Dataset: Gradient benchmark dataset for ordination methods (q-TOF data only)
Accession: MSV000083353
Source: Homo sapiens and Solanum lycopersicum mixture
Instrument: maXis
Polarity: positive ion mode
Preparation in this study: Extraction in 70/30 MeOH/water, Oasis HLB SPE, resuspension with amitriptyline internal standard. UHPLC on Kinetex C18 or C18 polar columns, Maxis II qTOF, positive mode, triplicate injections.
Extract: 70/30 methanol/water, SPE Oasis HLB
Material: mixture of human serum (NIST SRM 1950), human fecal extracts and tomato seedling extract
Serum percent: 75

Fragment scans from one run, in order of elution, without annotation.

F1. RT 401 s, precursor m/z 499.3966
strong (>30%): 415.249 433.261 451.272
medium (5-30%): 98.985 184.073 397.240 434.262 469.369 470.367 497.356

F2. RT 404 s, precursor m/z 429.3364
strong (>30%): 115.033 119.086 149.096 151.076 184.074 287.201 299.236 395.299 413.305
medium (5-30%): 147.115

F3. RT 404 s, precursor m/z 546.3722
strong (>30%): 146.981 341.307 487.282
medium (5-30%): 86.095 140.069 240.100 257.165 285.276 342.306 488.284

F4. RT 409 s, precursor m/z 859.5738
strong (>30%): 127.115 377.183 399.320 446.492 509.311

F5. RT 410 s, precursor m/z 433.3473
strong (>30%): 151.075 161.132 253.195 271.205 289.215
medium (5-30%): 145.101 162.134 191.106 205.124 290.219

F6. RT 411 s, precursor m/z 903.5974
strong (>30%): 174.984 470.331 581.293 805.234

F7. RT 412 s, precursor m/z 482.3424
strong (>30%): 341.305
medium (5-30%): 155.010 310.312 311.315 342.309

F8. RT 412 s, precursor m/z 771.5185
strong (>30%): 151.076 397.271 398.270 415.282 623.419
medium (5-30%): 184.072 356.191 357.226 416.292 607.260

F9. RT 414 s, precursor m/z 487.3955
strong (>30%): 431.243 449.260
medium (5-30%): 123.112 185.131 191.004 203.073 209.074 341.311 343.309 484.340

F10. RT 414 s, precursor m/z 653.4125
strong (>30%): 105.070 185.040 311.125 449.267 595.379 651.337

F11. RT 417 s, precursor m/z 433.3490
strong (>30%): 255.211 273.221
medium (5-30%): 147.117 159.118 161.133 173.132 256.214 274.226 357.278 415.320

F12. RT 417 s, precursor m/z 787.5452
strong (>30%): 449.258 785.466
medium (5-30%): 184.072 413.239 431.246 432.248 450.259

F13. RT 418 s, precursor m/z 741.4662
strong (>30%): 184.071 683.433
medium (5-30%): 87.042 273.211 366.194 437.192 463.231 622.044

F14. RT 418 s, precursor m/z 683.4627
strong (>30%): 184.075 271.149 327.180 487.237 487.276 546.337 554.076 681.424

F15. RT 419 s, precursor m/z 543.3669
strong (>30%): 104.106 487.280
medium (5-30%): 146.982 216.978 341.305 488.283 506.360
weak (<5%): 184.073

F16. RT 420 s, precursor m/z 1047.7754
strong (>30%): 524.371
medium (5-30%): 104.106 184.073 506.361 525.374 526.376

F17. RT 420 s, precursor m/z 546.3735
strong (>30%): 104.106 487.280
medium (5-30%): 146.981 341.306 488.283
weak (<5%): 342.310 489.288 506.362

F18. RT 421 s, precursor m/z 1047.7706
strong (>30%): 524.371
medium (5-30%): 104.106 184.073 525.375
weak (<5%): 506.361 526.379

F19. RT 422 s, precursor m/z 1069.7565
strong (>30%): 104.105 487.277 546.353
medium (5-30%): 488.281 524.367 547.359
weak (<5%): 548.364

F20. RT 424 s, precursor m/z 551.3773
strong (>30%): 184.072
medium (5-30%): 98.985 104.103 171.061 185.074 256.027 274.011 274.033 357.234 479.248

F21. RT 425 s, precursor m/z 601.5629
strong (>30%): 247.242 265.253 283.263
medium (5-30%): 135.116 139.111 149.132 153.127 163.148 181.159 266.256

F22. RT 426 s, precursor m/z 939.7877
strong (>30%): 357.232 639.487 640.491
medium (5-30%): 339.222 358.235 375.243 641.494

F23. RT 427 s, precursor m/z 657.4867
strong (>30%): 337.181 355.193
medium (5-30%): 189.006 203.022 271.085 289.095 299.117 339.184 356.198 357.194

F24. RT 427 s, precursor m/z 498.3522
strong (>30%): 335.255
medium (5-30%): 184.072 187.071 317.246 336.259 480.326 481.327 482.323
weak (<5%): 185.078 186.066

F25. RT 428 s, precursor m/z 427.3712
strong (>30%): 165.090
medium (5-30%): 137.096 166.094 205.124 339.221 357.235
weak (<5%): 179.107 191.106 340.222 375.240

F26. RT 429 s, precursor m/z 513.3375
strong (>30%): 341.304
medium (5-30%): 98.983 155.009 173.020 267.269 339.227 342.312

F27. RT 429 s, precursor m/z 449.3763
strong (>30%): 151.076 191.106
medium (5-30%): 152.081 165.093 177.091 205.124
weak (<5%): 412.336

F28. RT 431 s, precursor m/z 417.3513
strong (>30%): 137.059
medium (5-30%): 138.063 163.075 177.091 203.108 207.102
weak (<5%): 217.121

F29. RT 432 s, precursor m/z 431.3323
strong (>30%): 253.195 271.207
medium (5-30%): 159.119 161.131 177.095 201.164 213.165 272.206 289.214 413.309

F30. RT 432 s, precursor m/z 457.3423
strong (>30%): 165.091 321.282
medium (5-30%): 159.115 227.205 287.059 339.222 357.231 439.322 444.237 455.333

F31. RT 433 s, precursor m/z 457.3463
strong (>30%): 147.116 165.088 321.281 455.321
medium (5-30%): 137.058 149.100 189.090 389.162 415.312 455.287

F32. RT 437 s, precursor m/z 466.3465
strong (>30%): 294.315 295.320
medium (5-30%): 155.014 165.091 312.326 313.329 463.302 464.311
weak (<5%): 166.097 392.292

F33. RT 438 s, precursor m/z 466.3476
strong (>30%): 294.315
medium (5-30%): 155.011 295.318 312.325 313.330 392.292

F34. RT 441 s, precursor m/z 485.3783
strong (>30%): 321.277 322.279
medium (5-30%): 158.999 173.010 188.074 338.207 351.180 397.261 445.263 482.374

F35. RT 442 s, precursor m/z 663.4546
strong (>30%): 605.426 622.020
medium (5-30%): 184.074 443.225 483.311 540.012 606.427

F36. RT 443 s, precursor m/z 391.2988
strong (>30%): 137.060 177.091
medium (5-30%): 109.065 138.066 163.074 164.080 165.091 178.097 191.107

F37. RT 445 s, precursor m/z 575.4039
strong (>30%): 517.378 518.375
medium (5-30%): 135.117 176.992 405.215

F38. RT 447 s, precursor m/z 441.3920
strong (>30%): 165.090
medium (5-30%): 95.087 135.116 149.132 151.075 161.134 166.094 175.145 203.104 205.125

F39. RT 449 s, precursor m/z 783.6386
strong (>30%): 484.355 485.362
medium (5-30%): 486.366
weak (<5%): 321.276 483.348

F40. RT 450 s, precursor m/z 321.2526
strong (>30%): 115.011 189.077 200.858 207.095 220.132 221.073 235.090

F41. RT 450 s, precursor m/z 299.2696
strong (>30%): 81.070 95.084 105.069 107.084 109.100 123.117 133.099 141.126 147.116 161.133

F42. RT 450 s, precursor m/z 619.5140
strong (>30%): 321.240
medium (5-30%): 322.243

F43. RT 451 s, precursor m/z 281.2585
strong (>30%): 79.054 81.067 91.052 95.084 105.068 107.083 109.101 119.083 123.117 133.102

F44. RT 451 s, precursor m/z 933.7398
strong (>30%): 635.458 636.461
medium (5-30%): 355.216 356.219 373.227 637.464
weak (<5%): 337.205

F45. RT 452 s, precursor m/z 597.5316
strong (>30%): 141.127 299.258
medium (5-30%): 111.116 123.116 235.242 245.227 253.253 263.237 281.248 300.262

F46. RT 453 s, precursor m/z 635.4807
strong (>30%): 355.216 373.226
medium (5-30%): 337.206 356.219 374.231

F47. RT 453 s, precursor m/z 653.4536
strong (>30%): 215.058 371.187 373.190
medium (5-30%): 189.006 273.085 289.097 353.177 372.189 374.192 391.203

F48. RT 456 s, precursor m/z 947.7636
strong (>30%): 484.353 485.359
medium (5-30%): 486.362
weak (<5%): 483.344

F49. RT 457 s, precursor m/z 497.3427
strong (>30%): 98.984 155.010
medium (5-30%): 184.073 311.191
weak (<5%): 105.112 156.013 173.023 269.199

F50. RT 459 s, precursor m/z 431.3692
strong (>30%): 151.074 177.091
medium (5-30%): 152.079 165.090 190.093 191.109 201.041 203.107 217.122 371.193

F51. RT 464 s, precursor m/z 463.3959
strong (>30%): 165.091
medium (5-30%): 166.095 205.122

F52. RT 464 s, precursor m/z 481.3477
strong (>30%): 165.092 321.280
medium (5-30%): 87.040 137.102 166.094 205.120 317.238
weak (<5%): 187.069

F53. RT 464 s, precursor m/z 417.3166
strong (>30%): 137.060 165.090
medium (5-30%): 109.099 137.098 151.074 159.110 177.086 191.107 205.124
weak (<5%): 330.733

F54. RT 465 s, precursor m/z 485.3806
strong (>30%): 321.277
medium (5-30%): 147.109 165.091 166.091 317.211 322.280 337.240 386.821 482.338

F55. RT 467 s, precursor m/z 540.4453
strong (>30%): 283.262 340.319
medium (5-30%): 102.090 123.115 184.071 198.979 256.266 341.319 366.342
weak (<5%): 95.086

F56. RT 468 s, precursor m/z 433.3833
strong (>30%): 151.076
medium (5-30%): 123.080 137.057 152.077 177.094 191.105 205.120
weak (<5%): 192.108

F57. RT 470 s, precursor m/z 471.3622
strong (>30%): 321.281 343.216
medium (5-30%): 173.952 213.087 375.240

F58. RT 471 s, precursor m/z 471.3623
strong (>30%): 213.089 321.274
medium (5-30%): 95.087 106.966 151.075 152.080 173.059 191.110 322.274 389.090

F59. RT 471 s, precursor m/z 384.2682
strong (>30%): 135.043
medium (5-30%): 103.054 131.048 136.047 145.065 161.060 173.059 175.078 187.073
weak (<5%): 283.172

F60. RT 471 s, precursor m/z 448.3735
strong (>30%): 191.107
medium (5-30%): 151.075 152.081 164.083 189.091 192.110 430.343
weak (<5%): 203.105

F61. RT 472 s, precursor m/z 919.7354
strong (>30%): 471.345
medium (5-30%): 470.337 472.347 473.352

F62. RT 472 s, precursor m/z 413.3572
strong (>30%): 151.075 191.110
medium (5-30%): 123.079 159.080 175.073 176.082 177.091 203.106 205.123 217.121

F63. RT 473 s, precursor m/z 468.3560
strong (>30%): 151.075 321.276
medium (5-30%): 123.117 177.092 191.108 205.123 213.092 217.122 243.056 322.281

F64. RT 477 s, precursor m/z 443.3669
strong (>30%): 165.090
medium (5-30%): 91.052 105.071 123.046 123.119 137.096 166.094 173.133 177.093 179.071

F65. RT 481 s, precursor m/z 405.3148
strong (>30%): 151.075
medium (5-30%): 95.084 152.080 177.087 191.106 205.122

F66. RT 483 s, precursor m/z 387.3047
strong (>30%): 177.092 191.106
medium (5-30%): 151.073 152.079 165.090 173.099 175.109 190.097 205.123 281.042

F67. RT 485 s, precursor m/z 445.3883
strong (>30%): 165.089
medium (5-30%): 95.083 137.096 149.096 166.095 191.107 192.107 311.186 329.198 443.327

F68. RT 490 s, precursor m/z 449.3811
strong (>30%): 151.075 177.091 191.106
medium (5-30%): 152.078 165.090 189.089 192.111 205.122 217.124 231.136

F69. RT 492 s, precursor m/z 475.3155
strong (>30%): 251.048 307.109 363.171
medium (5-30%): 165.091 173.128 175.020 252.048 308.112 364.175
weak (<5%): 419.224

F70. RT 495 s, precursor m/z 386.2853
strong (>30%): 135.044
medium (5-30%): 95.084 136.048 145.068 161.065 163.075 209.088 303.182 313.183 384.342

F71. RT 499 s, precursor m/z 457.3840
strong (>30%): 189.165 191.179 203.178
medium (5-30%): 107.084 119.086 121.102 133.101 147.116 190.167 249.183

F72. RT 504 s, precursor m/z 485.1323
strong (>30%): 79.053 168.053 187.071 202.110 225.040 483.349

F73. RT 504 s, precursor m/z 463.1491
strong (>30%): 223.064 225.044 299.062
medium (5-30%): 165.091 207.033 226.045 281.052 283.029 300.065 301.055

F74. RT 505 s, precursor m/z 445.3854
strong (>30%): 165.091
medium (5-30%): 137.096 166.094 177.090 203.106

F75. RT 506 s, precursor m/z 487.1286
strong (>30%): 485.114 485.360

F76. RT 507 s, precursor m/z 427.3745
strong (>30%): 165.092 189.091 203.108
medium (5-30%): 149.096 166.096 175.109 179.107 204.111 205.126 217.123

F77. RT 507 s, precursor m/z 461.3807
strong (>30%): 165.091 203.106 299.062
medium (5-30%): 166.097 204.111 217.121 223.064 225.042 226.044 229.119

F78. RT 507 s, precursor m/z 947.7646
strong (>30%): 484.354 485.362 486.372
medium (5-30%): 487.363

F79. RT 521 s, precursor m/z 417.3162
strong (>30%): 165.091
medium (5-30%): 137.096 149.096 164.082 166.094 177.090 191.106 203.106 205.122 399.288

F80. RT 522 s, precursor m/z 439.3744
strong (>30%): 189.163 191.180 203.180
medium (5-30%): 109.101 121.101 135.117 147.116 201.165 204.182 277.214

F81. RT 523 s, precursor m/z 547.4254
strong (>30%): 311.193 329.204
medium (5-30%): 165.058 293.179 294.200 312.190 330.207 494.013 531.296 532.299

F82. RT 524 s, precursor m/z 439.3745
strong (>30%): 189.164 191.179 203.179 205.194
medium (5-30%): 107.084 109.102 133.101 135.114 149.133 201.167

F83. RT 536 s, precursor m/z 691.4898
strong (>30%): 184.073
weak (<5%): 185.074

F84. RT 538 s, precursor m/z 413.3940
strong (>30%): 149.096 189.127
medium (5-30%): 150.099 174.104 175.111 190.131 203.144
weak (<5%): 121.101

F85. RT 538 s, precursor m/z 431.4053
strong (>30%): 149.096 189.128
medium (5-30%): 121.103 150.101 175.109 190.132

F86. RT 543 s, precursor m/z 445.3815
strong (>30%): 165.091
medium (5-30%): 137.096 149.095 166.092 188.068
weak (<5%): 159.081

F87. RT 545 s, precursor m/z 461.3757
strong (>30%): 165.090
medium (5-30%): 123.114 164.083 166.097 177.090 203.105 205.121 426.351 444.362
weak (<5%): 206.123

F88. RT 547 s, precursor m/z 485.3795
strong (>30%): 321.277
medium (5-30%): 187.074 322.282 483.343

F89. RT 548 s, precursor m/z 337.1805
strong (>30%): 130.999 140.984 157.016 174.990 185.011 189.007 199.026
medium (5-30%): 176.988 187.004 201.007

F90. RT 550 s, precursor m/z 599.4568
strong (>30%): 337.206
medium (5-30%): 319.195 320.198 338.210 355.216

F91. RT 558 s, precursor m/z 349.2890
strong (>30%): 179.143
medium (5-30%): 95.086 123.081 180.148
weak (<5%): 109.069 137.096 246.932

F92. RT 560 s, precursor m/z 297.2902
strong (>30%): 93.069 95.085 97.064 107.085 109.100 121.100 135.116 149.132 247.242
medium (5-30%): 163.147

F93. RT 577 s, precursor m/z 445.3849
strong (>30%): 149.096 165.091 191.107
medium (5-30%): 150.100 166.094 177.091 189.092 203.107 205.122 231.138

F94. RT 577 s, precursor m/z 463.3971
strong (>30%): 165.090
medium (5-30%): 149.096 163.111 166.094 177.090 191.106 203.106 205.123 231.138 427.355

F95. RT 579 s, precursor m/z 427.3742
strong (>30%): 165.091
medium (5-30%): 137.095 149.096 163.112 166.095 175.112 177.091 191.107 203.108 205.123

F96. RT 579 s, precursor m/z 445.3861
strong (>30%): 165.091
medium (5-30%): 149.097 163.112 166.094 175.112 177.091 191.107 203.106 205.124 219.138

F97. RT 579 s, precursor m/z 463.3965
strong (>30%): 165.091
medium (5-30%): 149.096 166.094 177.090 191.106 203.107 205.123 219.139 231.138 427.358

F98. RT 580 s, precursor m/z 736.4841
strong (>30%): 165.090 179.048 308.092
medium (5-30%): 130.050 162.023 233.060 291.066 309.093
weak (<5%): 180.051 234.065

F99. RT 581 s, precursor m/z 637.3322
strong (>30%): 337.027 393.087 525.181 581.243 582.250
medium (5-30%): 147.117 239.048 394.094 469.118 526.181

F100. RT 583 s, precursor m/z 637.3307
strong (>30%): 337.024 393.087 525.180 581.242
medium (5-30%): 147.117 394.089 469.121 526.182 582.247 583.249

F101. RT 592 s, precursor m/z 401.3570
strong (>30%): 137.059 177.091
medium (5-30%): 109.065 117.959 121.065 138.062 163.076 191.106
weak (<5%): 133.972 149.095

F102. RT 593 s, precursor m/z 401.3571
strong (>30%): 137.059 177.091
medium (5-30%): 109.064 138.063 163.075 191.107
weak (<5%): 178.094

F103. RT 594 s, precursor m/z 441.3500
strong (>30%): 158.034 305.282
medium (5-30%): 159.038 160.048 199.071 200.079 306.285
weak (<5%): 139.073

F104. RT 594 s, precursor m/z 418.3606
strong (>30%): 137.059 138.067 177.090 400.333
medium (5-30%): 136.051 150.067 163.071 175.076 191.105 401.339

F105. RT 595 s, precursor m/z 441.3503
strong (>30%): 158.034 305.282
medium (5-30%): 159.037 165.090 176.045 199.075 200.082 306.287
weak (<5%): 160.048

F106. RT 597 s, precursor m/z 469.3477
strong (>30%): 187.036
medium (5-30%): 188.039

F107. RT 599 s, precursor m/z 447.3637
strong (>30%): 151.075
medium (5-30%): 150.065 163.113 165.090 177.092 189.081 191.106 205.124 231.135 400.334

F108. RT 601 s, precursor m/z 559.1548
strong (>30%): 223.066 225.039 225.061 226.056 227.047 287.135 301.064 315.113 357.062

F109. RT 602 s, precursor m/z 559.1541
strong (>30%): 225.043 227.011 287.006 299.068 301.061 357.066 358.058
medium (5-30%): 224.073 227.048 300.061

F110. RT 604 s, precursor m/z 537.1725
strong (>30%): 223.063 225.043 285.009 299.062 303.019 355.071 535.269
medium (5-30%): 286.005 300.064 356.070

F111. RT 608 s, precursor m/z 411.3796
strong (>30%): 149.095
medium (5-30%): 92.054 95.083 150.104 173.053 189.005 219.135

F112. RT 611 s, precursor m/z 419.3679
strong (>30%): 137.059 177.091 191.107
medium (5-30%): 109.065 138.064 161.134 163.073 178.096 255.212 273.221

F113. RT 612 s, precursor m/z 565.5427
strong (>30%): 149.132 247.242 265.252
medium (5-30%): 95.086 109.101 135.117 139.111 177.164 266.255 529.498

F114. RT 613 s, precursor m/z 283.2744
strong (>30%): 93.069 95.083 97.061 107.085 109.098 111.078 121.100 125.096 135.116 149.130

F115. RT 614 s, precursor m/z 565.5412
strong (>30%): 135.116 149.132 247.242 265.252
medium (5-30%): 121.100 139.110 153.128 163.149 177.163 181.159

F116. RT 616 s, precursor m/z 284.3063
strong (>30%): 88.073 93.069 95.087 97.100 102.085 107.085 121.102 135.117 191.177 246.908

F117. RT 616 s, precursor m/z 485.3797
strong (>30%): 110.103 119.989 203.072 209.078 283.253 334.932 339.215 359.159 482.378 483.334

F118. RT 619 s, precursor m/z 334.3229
strong (>30%): 93.068 95.085 121.065 145.099 151.111 154.121 168.144 182.153 218.871 278.252
